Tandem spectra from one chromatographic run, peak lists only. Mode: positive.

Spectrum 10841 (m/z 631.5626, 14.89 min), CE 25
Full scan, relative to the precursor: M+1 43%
- 631.5610 | 100.0
- 613.6095 | 2.0
- 282.2783 | 0.8
- 265.2716 | 3.0
- 264.2679 | 3.9
- 263.2560 | 1.2
- 262.2527 | 1.2

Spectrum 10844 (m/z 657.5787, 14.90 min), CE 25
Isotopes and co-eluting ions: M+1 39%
- 657.5815 | 100.0
- 440.3829 | 1.5
- 439.3788 | 0.7
- 412.3509 | 0.5
- 184.0724 | 1.2

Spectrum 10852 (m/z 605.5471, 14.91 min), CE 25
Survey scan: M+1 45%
- 605.5462 | 100.0
- 264.2671 | 0.6
- 135.1164 | 0.7
- 109.1011 | 0.7
- 97.1011 | 0.6
- 95.0857 | 0.9
- 83.0858 | 0.8
- 81.0700 | 0.6

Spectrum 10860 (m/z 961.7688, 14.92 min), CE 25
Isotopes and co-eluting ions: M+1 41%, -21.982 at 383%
- 961.7678 | 26.6
- 902.6970 | 8.0
- 894.6870 | 5.7
- 778.7025 | 100.0
- 705.5275 | 4.9
- 648.4708 | 15.7
- 646.4554 | 18.1
- 522.4647 | 4.8
- 146.9814 | 8.6
- 86.0967 | 14.7

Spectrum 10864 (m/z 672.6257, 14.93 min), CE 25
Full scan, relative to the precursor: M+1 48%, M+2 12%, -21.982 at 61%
- 672.6245 | 100.0

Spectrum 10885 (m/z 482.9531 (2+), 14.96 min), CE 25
- 826.7648 | 42.2
- 825.7619 | 100.0
- 482.9528 | 53.9
- 426.3924 | 3.2
- 288.9214 | 4.3
- 278.8936 | 3.4
- 140.1431 | 52.5

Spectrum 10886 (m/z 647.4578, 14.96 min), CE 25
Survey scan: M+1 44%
- 647.4553 | 100.0
- 629.6368 | 0.6
- 591.3944 | 3.0
- 441.2908 | 9.3
- 403.2385 | 0.7
- 385.2295 | 1.6
- 347.1764 | 3.9
- 291.1147 | 1.2
- 189.1640 | 1.0
- 147.1163 | 1.2

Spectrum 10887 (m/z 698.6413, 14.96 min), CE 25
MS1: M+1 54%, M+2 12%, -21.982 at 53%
- 698.6402 | 100.0
- 634.6492 | 0.8

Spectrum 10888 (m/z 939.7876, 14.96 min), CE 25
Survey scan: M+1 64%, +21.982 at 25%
- 184.0729 | 100.0
- 86.0967 | 4.0

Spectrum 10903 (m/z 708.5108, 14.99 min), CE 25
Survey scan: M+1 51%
- 663.4520 | 72.7
- 607.3900 | 100.0
- 551.3278 | 98.9
- 495.2650 | 74.3
- 439.2015 | 6.3
- 411.3454 | 6.4
- 268.2981 | 3.3
- 186.0768 | 3.3
- 185.0760 | 4.0
- 184.0727 | 12.5

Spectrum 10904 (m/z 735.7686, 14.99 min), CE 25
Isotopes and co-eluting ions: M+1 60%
- 451.3632 | 7.3
- 450.3626 | 4.0
- 433.3502 | 3.4
- 367.2240 | 13.5
- 186.0769 | 3.8
- 185.0766 | 18.0
- 184.0729 | 99.0
- 146.9816 | 5.7
- 102.1279 | 100.0

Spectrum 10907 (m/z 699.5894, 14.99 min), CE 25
- 699.6483 | 100.0

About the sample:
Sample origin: Homo sapiens
MS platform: ABI Sciex 6600 TripleTOF
Study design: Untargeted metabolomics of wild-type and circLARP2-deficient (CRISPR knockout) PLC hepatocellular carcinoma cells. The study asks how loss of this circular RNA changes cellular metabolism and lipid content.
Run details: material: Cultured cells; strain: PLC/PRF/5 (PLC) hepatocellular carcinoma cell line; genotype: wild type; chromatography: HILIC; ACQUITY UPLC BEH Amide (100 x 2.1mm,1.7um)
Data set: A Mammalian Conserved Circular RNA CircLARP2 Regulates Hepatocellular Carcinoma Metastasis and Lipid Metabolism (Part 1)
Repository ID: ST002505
